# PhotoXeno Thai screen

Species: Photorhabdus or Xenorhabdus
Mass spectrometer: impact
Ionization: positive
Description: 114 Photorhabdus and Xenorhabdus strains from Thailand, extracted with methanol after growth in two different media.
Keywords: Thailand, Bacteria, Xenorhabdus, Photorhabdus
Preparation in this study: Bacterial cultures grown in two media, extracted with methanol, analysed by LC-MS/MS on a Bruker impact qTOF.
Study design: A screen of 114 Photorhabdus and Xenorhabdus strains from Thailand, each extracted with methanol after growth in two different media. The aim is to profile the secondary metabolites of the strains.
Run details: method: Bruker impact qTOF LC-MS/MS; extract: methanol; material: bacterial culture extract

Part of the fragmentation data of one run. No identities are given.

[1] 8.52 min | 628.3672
mz,intensity
99.0793,94
102.0662,596
117.0900,157
124.0797,547
133.0851,999
144.0766,176
146.0928,285
155.0981,159
166.0896,163
168.1067,98
177.1122,373
232.1300,86
263.1381,397
267.1700,90

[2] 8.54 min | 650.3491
mz,intensity
99.0791,107
102.0660,569
115.0741,87
117.0901,197
124.0794,509
133.0850,999
144.0760,235
146.0933,267
155.0979,178
166.0903,140
168.1072,99
177.1117,367
188.1040,134
221.1380,106

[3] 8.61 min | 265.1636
mz,intensity
103.0536,113
105.0322,131
105.0695,174
111.0121,102
118.0631,192
133.0099,981
135.0043,151
144.0878,146
152.0699,325
161.0060,187
218.1531,305
244.0787,999
246.0722,128
262.0882,246

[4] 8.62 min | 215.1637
mz,intensity
95.0843,999
96.0865,125
97.0140,111
98.0575,483
98.9883,144
103.0497,181
117.0578,133
119.0838,195
132.0460,118
152.0524,114
154.0747,232
174.9870,136
181.0798,125
199.0621,118

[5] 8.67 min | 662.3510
mz,intensity
102.0663,54
124.0798,51
133.0853,83
202.0860,59
217.1332,108
263.1388,999
264.1420,160
273.1599,78
301.1546,143
362.2077,70
464.2175,98
563.2857,42
634.3584,48
662.3537,119

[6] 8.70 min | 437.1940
mz,intensity
100.1085,88
120.0784,262
123.1162,127
126.0910,165
129.1012,310
166.0536,191
175.9534,74
200.0952,100
211.1426,83
269.1337,109
270.1202,86
422.3255,226
422.8343,122
437.1937,999

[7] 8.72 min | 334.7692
mz,intensity
95.0854,276
114.0893,587
115.0930,142
129.1018,708
135.0914,139
142.0862,203
151.0036,136
188.0145,130
229.9298,148
239.0280,487
290.2283,133
317.0753,999
318.0774,209
330.9034,173

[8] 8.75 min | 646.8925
mz,intensity
99.0793,125
102.0661,583
117.0899,211
124.0795,454
133.0853,999
144.0760,229
146.0932,317
155.0976,150
166.0889,190
168.1068,120
177.1120,403
221.1377,109
225.1240,99
315.1701,242

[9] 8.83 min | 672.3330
mz,intensity
99.0790,148
102.0661,652
117.0905,157
124.0796,532
133.0854,999
143.1173,229
144.0762,213
146.0932,320
177.1120,318
182.1177,324
253.1546,746
271.1646,294
329.1821,162
370.2337,342

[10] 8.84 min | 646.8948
mz,intensity
99.0785,99
102.0663,650
117.0899,145
124.0795,533
131.0698,99
133.0850,999
134.0890,74
144.0759,192
146.0931,313
155.0981,177
166.0900,160
168.1071,119
177.1120,431
221.1383,100

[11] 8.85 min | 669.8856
mz,intensity
102.0663,330
124.0797,365
133.0851,742
143.1171,168
146.0928,266
177.1119,400
200.1281,174
253.1544,851
271.1650,471
342.2379,313
370.2333,999
371.2360,186
501.2734,254
570.3282,191

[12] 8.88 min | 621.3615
mz,intensity
102.0661,588
117.0896,190
124.0798,584
133.0850,999
146.0932,371
155.0981,266
166.0896,152
168.1068,223
177.1124,480
221.1379,218
232.1291,183
253.1545,308
271.1649,182
370.2330,311

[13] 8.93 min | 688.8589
mz,intensity
102.0661,470
115.0744,160
117.0897,332
124.0797,586
133.0853,999
144.0775,144
146.0931,294
155.0984,189
166.0899,185
168.1058,188
177.1125,596
188.1039,137
221.1386,138
688.8621,322

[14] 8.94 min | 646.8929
mz,intensity
102.0662,387
117.0901,293
124.0797,510
133.0854,999
146.0931,260
155.0986,161
166.0901,182
168.1066,173
177.1123,404
221.1391,150
225.1227,259
243.1346,179
342.2016,499
455.2861,202

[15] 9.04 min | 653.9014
mz,intensity
99.0789,140
102.0661,511
117.0896,168
124.0797,639
131.0690,126
133.0852,999
146.0928,411
155.0979,181
168.1073,119
177.1122,547
190.1198,109
199.1251,136
221.1382,251
265.1645,110

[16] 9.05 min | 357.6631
mz,intensity
103.0526,50
120.0792,570
147.0629,43
208.1104,38
209.0967,48
261.1245,70
271.1295,49
284.1320,50
314.1269,50
320.1623,42
335.1839,51
350.6685,91
351.1681,70
357.6630,999

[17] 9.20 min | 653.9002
mz,intensity
102.0661,394
117.0900,545
124.0797,549
133.0851,999
144.0758,197
146.0932,391
155.0977,204
166.0901,111
168.1069,142
175.1331,126
177.1119,474
188.1036,127
221.1384,155
356.2176,166

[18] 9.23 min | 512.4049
mz,intensity
102.0666,524
124.0789,374
129.1027,172
130.0858,444
133.0848,442
144.0756,150
146.0934,184
147.1122,858
155.0986,104
177.1123,179
338.3048,363
339.3092,91
434.3626,81
512.4062,999

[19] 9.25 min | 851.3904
mz,intensity
99.0791,214
102.0659,545
115.0743,160
117.0905,156
124.0801,485
133.0853,999
144.0761,194
146.0930,293
155.0991,175
157.1202,178
166.0900,190
177.1125,542
221.1383,123
437.1925,662

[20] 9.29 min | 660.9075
mz,intensity
99.0790,181
102.0662,450
117.0900,203
124.0798,593
133.0853,999
144.0764,163
146.0933,323
155.0982,220
166.0902,175
177.1122,505
221.1384,231
253.1549,282
370.2337,357
483.3178,161

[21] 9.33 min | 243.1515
mz,intensity
95.0827,221
98.0582,358
103.0533,331
107.0822,315
111.0417,237
120.0796,999
124.0831,137
153.1263,189
154.0728,899
158.0987,147
172.1122,147
222.1623,152
237.0115,147
240.2676,247

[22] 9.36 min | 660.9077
mz,intensity
102.0661,127
124.0794,174
133.0851,361
146.0929,154
177.1118,172
200.1277,160
253.1543,734
271.1654,397
329.1816,145
342.2381,270
370.2334,999
371.2361,225
483.3164,361
561.3494,194

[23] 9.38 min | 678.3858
mz,intensity
102.0660,422
124.0798,347
133.0852,559
146.0932,225
177.1120,216
202.0864,188
263.1387,538
265.1545,390
287.1749,347
315.1702,999
316.1719,213
333.1805,250
414.2386,215
432.2484,357

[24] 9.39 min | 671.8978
mz,intensity
102.0661,586
117.0904,366
124.0795,511
133.0851,999
146.0926,339
155.0979,211
168.1066,147
177.1120,503
221.1379,212
253.1543,162
263.1393,165
270.2782,176
370.2329,166
671.8976,314

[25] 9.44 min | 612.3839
mz,intensity
102.0663,652
117.0902,399
124.0796,592
133.0852,999
144.0755,192
146.0928,297
155.0986,186
166.0893,107
168.1074,112
177.1117,314
188.1035,135
221.1392,97
232.1306,142
253.1542,166

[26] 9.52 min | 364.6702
mz,intensity
100.1105,130
103.0529,168
120.0796,999
121.0881,111
139.0849,147
140.0411,124
140.1406,139
255.1307,122
258.0430,122
260.1464,174
273.1364,103
281.1027,206
347.6835,195
364.6696,229

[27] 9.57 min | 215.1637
mz,intensity
98.0581,992
112.9902,146
128.9738,173
138.1260,207
140.1386,142
156.0760,125
156.9760,129
158.0616,125
165.0690,207
189.0734,163
191.0856,999
192.0917,305
202.0800,142
211.1429,281

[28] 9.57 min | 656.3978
mz,intensity
102.0661,723
115.0743,95
117.0900,181
124.0797,612
133.0852,999
144.0763,196
146.0933,315
155.0981,154
166.0898,114
168.1066,130
177.1120,395
229.1171,123
263.1392,384
295.2010,93

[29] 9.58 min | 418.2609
mz,intensity
95.0836,30
98.0581,41
107.0842,86
119.0844,999
120.0867,152
129.0535,24
133.0636,43
135.0797,86
149.0227,40
166.0531,140
336.2542,99
337.2563,23
354.2643,46

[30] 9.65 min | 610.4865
mz,intensity
102.0664,478
117.0899,298
124.0796,461
129.1015,999
133.0853,879
144.0762,172
146.0933,215
155.0975,109
166.0896,114
177.1122,273
188.1028,84
243.1817,599
244.1824,96
610.4893,304
